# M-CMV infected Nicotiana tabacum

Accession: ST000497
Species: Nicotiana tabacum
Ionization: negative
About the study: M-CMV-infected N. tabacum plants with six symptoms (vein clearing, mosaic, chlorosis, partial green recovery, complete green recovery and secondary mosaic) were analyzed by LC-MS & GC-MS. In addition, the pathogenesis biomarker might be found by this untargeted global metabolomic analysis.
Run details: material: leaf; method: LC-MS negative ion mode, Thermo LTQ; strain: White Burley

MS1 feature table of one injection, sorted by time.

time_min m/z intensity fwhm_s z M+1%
3.87 587.1 5.1e2 4 - -
3.87 675.4 5.0e2 13 - -
3.87 385.1 4.7e2 8 - -
3.88 250.9 2.2e3 9 - -
3.88 472.3 1.4e3 3 1 32
3.88 272.9 9.2e2 6 - -
3.88 843.2 6.4e2 4 1 62
3.88 377.2 6.3e2 11 - -
3.89 827.3 2.1e3 3 1 48
3.89 485.2 1.4e3 3 - -
3.89 315.0 1.2e3 17 1 29
3.89 849.3 1.0e3 2 - -
3.89 871.3 8.2e2 2 - -
3.89 328.3 7.4e2 9 - -
3.89 312.2 7.3e2 3 - -
3.90 449.2 3.5e3 2 1 25
3.90 659.3 2.2e3 2 1 31
3.90 96.3 1.7e3 4 - -
3.90 402.4 1.0e3 4 - -
3.90 512.1 8.5e2 2 - -
3.90 487.3 5.2e2 5 - -
3.90 537.4 5.0e2 7 - -
3.91 445.3 1.6e3 3 - -
3.91 437.2 7.7e2 3 - -
3.91 317.4 6.5e2 5 - -
3.91 367.0 5.9e2 4 - -
3.91 575.3 5.0e2 6 - -
3.91 178.2 1.2e3 6 - -
3.91 397.2 4.8e2 18 - -
3.92 470.3 1.1e3 2 1 49
3.92 453.0 6.0e2 2 - -
3.93 467.2 1.0e3 4 - -
3.93 527.5 8.0e2 3 - -
3.93 906.3 7.6e2 2 1 79
3.93 496.7 5.1e2 2 - -
3.93 826.9 4.9e2 5 - -
3.94 424.9 4.4e3 2 1 35
3.94 803.3 3.3e3 2 - -
3.94 249.1 2.5e3 3 - -
3.94 201.1 1.8e3 3 - -
3.94 481.2 1.6e3 7 1 38
3.94 598.4 8.5e2 5 - -
3.94 424.2 7.7e2 5 - -
3.94 393.3 6.7e2 4 - -
3.94 419.2 6.5e2 8 - -
3.94 311.0 6.5e2 3 - -
3.94 266.2 5.8e2 6 - -
3.94 319.7 5.7e2 13 - -
3.94 552.1 5.7e2 5 - -
3.94 548.8 5.1e2 6 - -
3.95 601.5 2.2e3 2 1 43
3.95 300.4 1.5e3 2 - -
3.95 264.5 1.2e3 4 - -
3.95 837.4 1.2e3 3 - -
3.95 599.5 6.5e2 4 - -
3.95 441.0 6.0e2 7 - -
3.95 513.0 5.2e2 8 - -
3.95 483.3 5.2e2 6 - -
3.96 364.5 8.3e2 6 - -
3.96 287.0 6.3e2 17 - -
3.96 324.7 6.1e2 4 - -
3.96 715.1 6.1e2 5 - -
3.96 612.3 6.0e2 5 - -
3.96 447.2 5.8e2 5 - -
3.96 440.3 5.7e2 11 - -
3.96 590.4 5.2e2 2 - -
3.96 428.4 4.8e2 4 - -
3.96 518.4 5.3e2 5 - -
3.96 681.0 5.1e2 11 - -
3.96 388.2 5.1e2 5 - -
3.96 657.2 4.8e2 8 - -
3.97 389.2 1.3e3 5 1 29
3.97 517.3 9.3e2 3 - -
3.97 635.6 5.7e2 7 - -
3.97 838.4 5.6e2 5 - -
3.97 418.8 5.1e2 9 - -
3.98 289.1 1.7e3 2 1 31
3.98 470.4 1.5e3 2 1 43
3.98 206.3 1.2e3 5 - -
3.98 841.3 1.2e3 3 1 41
3.98 469.4 1.1e3 1 - -
3.98 489.4 9.3e2 2 - -
3.98 490.6 6.1e2 4 - -
3.98 409.2 5.5e2 10 - -
3.98 556.3 4.9e2 3 - -
3.98 834.7 4.8e2 3 - -
3.99 806.4 1.3e3 2 - -
3.99 369.2 1.2e3 3 - -
3.99 849.5 8.8e2 2 1 71
3.99 997.3 7.0e2 2 - -
3.99 577.1 6.2e2 5 - -
3.99 836.2 5.7e2 5 - -
4.00 634.5 1.3e3 5 - -
4.00 387.0 8.2e2 8 - -
4.00 619.3 4.9e2 3 - -
4.01 821.4 2.7e3 3 - -
4.01 291.2 1.5e3 2 1 26
4.01 889.1 1.5e3 2 1 35
4.01 485.0 9.9e2 2 - -
4.01 468.7 8.8e2 7 - -
4.01 370.4 7.9e2 8 - -
4.01 333.0 6.6e2 6 - -
4.01 715.8 5.6e2 8 - -
4.01 643.1 5.2e2 7 - -
4.01 410.2 5.1e2 7 - -
4.01 497.4 5.0e2 6 - -
4.01 374.1 4.8e2 7 - -
4.01 474.5 2.3e3 3 1 32
4.01 655.6 8.5e2 2 - -
4.01 305.1 6.7e2 13 - -
4.01 771.5 5.2e2 2 - -
4.02 535.3 6.4e2 17 - -
4.02 683.1 5.0e2 8 - -
4.03 673.4 2.1e3 2 1 42
4.03 474.3 1.9e3 4 1 39
4.03 237.0 1.0e3 10 - -
4.03 451.3 9.2e2 3 1 42
4.03 356.4 7.1e2 8 - -
4.03 361.2 5.5e2 9 - -
4.03 657.5 5.4e2 14 - -
4.03 455.1 5.4e2 4 - -
4.03 623.4 5.3e2 2 - -
4.03 436.9 5.1e2 5 - -
4.04 491.4 1.2e3 3 - -
4.04 577.5 1.1e3 4 - -
4.04 747.3 5.8e2 2 - -
4.04 404.9 5.2e2 6 - -
4.05 395.2 2.2e3 2 1 22
4.05 564.5 8.7e2 3 - -
4.05 457.4 6.6e2 1 - -
4.05 447.5 6.3e2 6 - -
4.05 599.6 5.7e2 8 - -
4.05 515.4 5.4e2 15 - -
4.05 406.1 4.8e2 6 - -
4.06 265.0 4.6e3 2 1 19
4.06 349.0 1.1e3 2 - -
4.06 517.4 9.7e2 3 - -
4.06 96.1 8.9e2 6 - -
4.06 286.6 7.0e2 9 - -
4.06 394.7 7.0e2 5 - -
4.06 319.5 6.3e2 7 - -
4.06 348.3 5.9e2 10 - -
4.06 837.4 5.7e2 4 - -
4.06 392.6 5.4e2 4 - -
4.06 425.3 5.2e2 4 - -
4.06 338.6 5.1e2 7 - -
4.06 968.4 5.0e2 4 - -
4.06 351.2 4.8e2 4 - -
4.06 537.5 4.8e2 6 - -
4.06 600.5 4.8e2 5 - -
4.06 264.3 1.4e3 5 - -
4.06 357.0 1.2e3 8 - -
4.06 272.8 1.2e3 13 - -
4.06 326.2 1.0e3 3 - -
4.06 303.0 7.0e2 3 - -
4.06 490.3 6.4e2 5 - -
4.06 285.2 6.0e2 7 - -
4.06 274.1 5.1e2 3 - -
4.06 462.5 5.1e2 7 - -
4.06 339.0 5.0e2 6 - -
4.06 602.6 5.0e2 5 - -
4.07 281.2 1.8e3 4 - -
4.07 769.5 1.1e3 3 1 53
4.07 330.6 7.8e2 8 - -
4.07 298.2 7.0e2 8 - -
4.07 492.5 6.6e2 7 - -
4.07 340.2 6.4e2 4 - -
4.07 295.2 5.6e2 5 - -
4.07 440.6 5.3e2 5 - -
4.07 312.5 5.0e2 4 - -
4.07 596.4 4.7e2 2 - -
4.08 541.2 8.9e2 5 - -
4.08 399.3 6.6e2 9 - -
4.08 335.3 6.5e2 5 - -
4.08 967.4 5.9e2 5 - -
4.08 384.3 4.9e2 5 - -
4.09 325.2 1.5e3 7 - -
4.09 272.3 1.0e3 5 - -
4.09 759.5 1.0e3 2 1 48
4.09 334.9 1.0e3 4 - -
4.09 271.2 8.5e2 7 - -
4.09 336.4 6.1e2 5 - -
4.09 563.5 5.0e2 3 - -
4.10 82.5 8.0e2 3 - -
4.10 655.4 7.1e2 3 - -
4.10 382.3 6.9e2 3 - -
4.10 439.2 5.6e2 8 - -
4.10 443.1 5.0e2 10 - -
4.11 375.3 7.0e2 5 - -
4.11 836.4 5.0e2 3 - -
4.11 378.2 5.2e2 3 - -
4.11 713.7 5.1e2 4 - -
4.11 338.2 4.9e2 8 - -
4.12 493.4 7.3e2 15 - -
4.12 377.1 5.4e2 5 - -
4.13 447.3 9.0e2 5 - -
4.13 314.5 8.4e2 13 - -
4.13 346.3 6.4e2 3 - -
4.13 413.2 6.2e2 4 - -
4.13 390.6 6.2e2 3 - -
